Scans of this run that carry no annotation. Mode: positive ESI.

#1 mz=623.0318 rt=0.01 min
[125.9673, 3.8]  [269.9236, 5.7]  [289.9307, 6.4]  [291.9281, 3.8]  [311.9366, 4.0]  [329.9481, 4.3]  [331.9442, 10.3]  [351.9521, 8.4]
[353.9490, 5.1]  [373.9574, 4.5]  [391.9669, 3.8]  [393.9638, 20.6]  [413.9703, 12.4]  [415.9667, 12.5]  [455.9832, 16.3]  [457.9790, 5.9]
[475.9903, 20.2]  [477.9856, 35.8]  [540.0042, 89.7]  [541.0073, 8.8]  [558.0159, 32.6]  [623.0323, 100.0]

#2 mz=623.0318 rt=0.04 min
[289.9322, 6.3]  [331.9443, 8.0]  [351.9521, 4.5]  [393.9646, 18.3]  [413.9715, 11.7]  [415.9675, 11.7]  [455.9829, 15.4]  [457.9787, 4.8]
[475.9920, 15.1]  [477.9860, 31.5]  [540.0040, 85.1]  [541.0088, 9.7]  [558.0150, 27.2]  [623.0313, 100.0]

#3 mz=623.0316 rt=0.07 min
[289.9303, 5.3]  [331.9445, 9.3]  [351.9513, 5.8]  [353.9482, 4.4]  [393.9639, 18.2]  [413.9713, 11.6]  [415.9657, 9.5]  [455.9828, 15.3]
[457.9801, 4.9]  [475.9897, 18.1]  [477.9859, 33.9]  [540.0042, 90.4]  [541.0077, 8.2]  [558.0146, 29.5]  [559.0173, 3.9]  [623.0312, 100.0]

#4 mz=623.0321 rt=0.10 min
[269.9225, 4.4]  [289.9327, 5.3]  [331.9456, 8.5]  [333.9409, 3.8]  [351.9507, 6.8]  [353.9475, 4.0]  [393.9643, 18.7]  [395.9613, 3.9]
[413.9703, 11.3]  [415.9647, 11.0]  [455.9827, 15.9]  [475.9908, 19.6]  [477.9871, 31.4]  [540.0038, 84.9]  [541.0066, 8.5]  [558.0147, 24.0]
[623.0316, 100.0]

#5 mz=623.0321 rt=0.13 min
[289.9326, 4.3]  [331.9443, 9.1]  [351.9542, 4.5]  [393.9641, 16.2]  [413.9720, 9.5]  [415.9671, 9.8]  [455.9843, 15.5]  [457.9791, 4.0]
[475.9908, 16.4]  [477.9845, 30.7]  [540.0045, 81.2]  [541.0074, 9.0]  [558.0156, 25.0]  [623.0321, 100.0]

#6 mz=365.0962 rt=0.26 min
[139.0023, 1.6]  [142.9997, 0.6]  [157.0121, 1.6]  [161.0098, 0.6]  [170.9753, 0.6]  [173.0112, 0.6]  [175.0253, 1.4]  [176.9871, 0.5]
[177.0245, 0.6]  [185.0213, 1.6]  [193.0400, 1.5]  [203.0357, 31.7]  [204.0392, 1.9]  [211.0067, 1.7]  [211.0492, 1.5]  [213.0042, 0.8]
[213.0490, 0.5]  [229.0178, 1.6]  [231.0134, 1.0]  [235.0504, 2.8]  [243.0068, 0.6]  [249.0679, 1.9]  [254.9976, 0.6]  [265.0628, 1.5]
[327.1032, 5.4]  [328.1067, 1.6]  [329.1075, 0.8]  [365.0971, 100.0]

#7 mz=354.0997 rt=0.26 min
[85.0003, 13.8]  [97.0018, 8.4]  [127.0163, 15.8]  [142.9967, 28.5]  [144.0001, 5.6]  [144.9949, 5.2]  [145.0265, 9.8]  [154.9990, 7.7]
[161.0088, 19.3]  [166.9993, 7.8]  [173.0108, 6.0]  [175.0381, 12.0]  [183.0312, 8.6]  [185.0117, 23.7]  [186.0136, 5.5]  [203.0233, 39.1]
[204.0260, 6.7]  [205.0220, 5.4]  [205.0506, 13.3]  [227.0249, 18.4]  [235.0513, 6.0]  [245.0365, 100.0]  [246.0380, 18.1]  [247.0358, 9.7]
[263.0479, 34.1]  [264.0528, 6.0]  [287.0490, 5.3]  [305.0616, 16.1]

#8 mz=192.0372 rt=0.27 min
[72.9985, 5.5]  [82.9694, 9.6]  [84.0162, 100.0]  [84.0525, 7.3]  [85.0226, 10.1]  [100.9814, 9.2]  [118.9947, 10.4]  [127.0002, 10.1]
[127.0647, 13.8]  [128.0471, 61.5]  [130.0269, 21.3]  [130.9945, 9.3]  [139.0022, 7.0]  [142.9957, 7.9]  [144.1152, 7.5]  [145.0121, 7.6]
[156.0438, 8.4]  [157.0143, 7.8]  [159.0121, 5.2]  [161.0089, 7.1]  [163.0190, 5.7]  [167.0026, 7.5]  [173.0099, 15.6]  [173.0725, 8.6]
[174.0567, 51.0]  [175.0619, 5.8]  [185.0126, 6.3]  [190.1260, 39.4]

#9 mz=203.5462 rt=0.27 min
[82.9692, 14.0]  [85.0006, 17.4]  [97.0016, 16.3]  [100.9819, 21.0]  [109.0025, 7.2]  [110.9783, 8.3]  [112.0490, 6.8]  [112.9832, 17.9]
[118.9945, 23.5]  [127.0013, 7.1]  [130.9957, 18.7]  [140.0483, 10.9]  [142.9967, 100.0]  [143.9999, 10.7]  [144.9968, 8.9]  [145.0114, 11.9]
[154.9982, 43.1]  [156.0000, 8.7]  [156.9973, 7.5]  [157.0139, 14.6]  [158.1071, 6.4]  [161.0089, 62.5]  [162.0103, 9.3]  [166.9989, 18.8]
[169.0155, 9.4]  [173.0099, 35.2]  [175.0240, 6.5]  [185.0110, 20.9]

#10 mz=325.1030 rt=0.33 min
[69.0039, 6.5]  [81.0050, 4.4]  [85.0001, 100.0]  [86.0032, 4.9]  [87.0155, 3.5]  [89.0313, 2.1]  [91.0109, 3.3]  [97.0016, 29.2]
[98.0077, 2.1]  [99.0176, 10.7]  [100.9964, 3.5]  [103.0095, 3.3]  [109.0026, 19.2]  [115.0146, 10.2]  [122.9813, 1.7]  [124.0124, 2.5]
[127.0152, 51.3]  [128.0185, 3.6]  [130.0271, 3.1]  [130.9742, 1.6]  [145.0275, 29.4]  [146.0333, 2.4]  [151.0221, 1.7]  [163.0395, 12.2]
[171.0256, 1.6]  [175.0373, 3.8]  [190.9702, 1.9]  [235.0527, 2.2]

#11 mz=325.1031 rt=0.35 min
[69.0029, 8.4]  [81.0043, 8.4]  [85.0003, 100.0]  [86.0023, 4.5]  [86.0679, 4.6]  [97.0009, 20.3]  [99.0170, 10.8]  [100.9963, 3.1]
[108.0190, 3.1]  [109.0027, 23.0]  [115.0140, 10.5]  [124.0157, 6.1]  [124.9672, 3.5]  [127.0148, 55.4]  [128.0183, 7.5]  [128.0472, 6.2]
[130.0262, 3.4]  [138.0398, 3.1]  [144.0111, 3.3]  [145.0271, 38.5]  [146.0292, 4.9]  [150.0337, 3.5]  [160.9913, 4.6]  [163.0408, 3.5]
[175.0367, 3.5]  [182.0579, 3.2]  [191.0217, 4.8]  [226.0863, 3.1]

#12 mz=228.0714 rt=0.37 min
[70.0346, 5.5]  [84.0527, 3.3]  [86.0319, 11.5]  [87.0164, 10.3]  [94.0014, 6.4]  [96.0173, 7.5]  [98.9478, 3.5]  [112.0140, 23.0]
[114.0317, 3.2]  [121.9985, 10.0]  [122.0369, 4.6]  [123.0038, 2.1]  [124.0154, 100.0]  [125.0190, 6.7]  [138.0323, 21.7]  [140.0119, 17.9]
[142.0277, 2.0]  [142.0638, 22.5]  [143.0676, 3.2]  [154.0283, 4.0]  [166.0284, 2.3]  [168.0456, 5.1]  [180.0489, 2.5]  [182.0276, 3.6]
[196.0426, 2.3]  [212.0392, 2.1]  [226.0546, 5.0]  [228.0720, 6.7]

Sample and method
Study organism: Several mushrooms species
Instrument: impact HD
Extract: methanol
Setting: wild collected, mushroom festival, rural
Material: mushroom fruiting body tissue
Study: Mount Pisgah Mushrooms 2019 Samples
